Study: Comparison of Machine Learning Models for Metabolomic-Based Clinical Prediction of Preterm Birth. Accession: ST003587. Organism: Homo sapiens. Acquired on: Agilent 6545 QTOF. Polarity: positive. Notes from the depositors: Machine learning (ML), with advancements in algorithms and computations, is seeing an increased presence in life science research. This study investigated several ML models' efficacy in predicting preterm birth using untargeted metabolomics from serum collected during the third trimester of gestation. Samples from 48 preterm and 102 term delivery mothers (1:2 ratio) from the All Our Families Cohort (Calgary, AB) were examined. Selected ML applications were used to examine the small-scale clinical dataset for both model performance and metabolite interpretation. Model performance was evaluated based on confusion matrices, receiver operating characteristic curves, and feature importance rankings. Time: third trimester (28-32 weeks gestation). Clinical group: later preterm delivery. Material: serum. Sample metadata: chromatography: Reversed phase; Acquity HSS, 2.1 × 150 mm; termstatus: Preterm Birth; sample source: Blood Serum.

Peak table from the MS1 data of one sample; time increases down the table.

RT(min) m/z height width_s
3.85 246.169 2.6e3 4
3.85 355.096 1.1e3 3
3.85 182.034 9.5e2 4
3.85 134.546 8.6e2 7
3.85 361.172 8.2e2 3
3.85 97.065 7.5e2 7
3.85 175.044 7.2e2 2
3.85 160.169 6.8e2 4
3.85 349.081 6.4e2 3
3.85 125.986 6.0e2 69
3.85 152.107 5.4e2 6
3.86 328.160 1.9e3 3
3.86 431.233 1.2e3 11
3.86 115.075 5.5e2 5
3.87 225.073 2.0e3 5
3.87 237.109 1.2e3 4
3.87 490.251 7.4e2 3
3.87 229.140 6.0e2 3
3.87 483.256 2.5e3 9
3.87 505.301 1.5e3 9
3.87 215.089 1.2e3 3
3.87 307.128 8.1e2 7
3.87 270.130 7.0e2 4
3.87 153.091 5.3e2 6
3.88 195.062 7.5e2 4
3.88 524.282 7.4e2 4
3.89 171.065 3.5e3 4
3.89 180.100 1.2e3 12
3.89 215.029 1.1e3 4
3.89 256.154 6.9e2 3
3.89 370.106 5.8e2 4
3.90 138.091 2.8e3 4
3.90 224.163 1.1e3 4
3.90 250.084 1.1e3 4
3.90 125.523 6.9e2 4
3.90 191.044 6.9e2 3
3.90 299.146 1.2e3 5
3.90 445.230 1.1e3 5
3.90 273.064 6.1e2 6
3.90 446.226 5.4e2 17
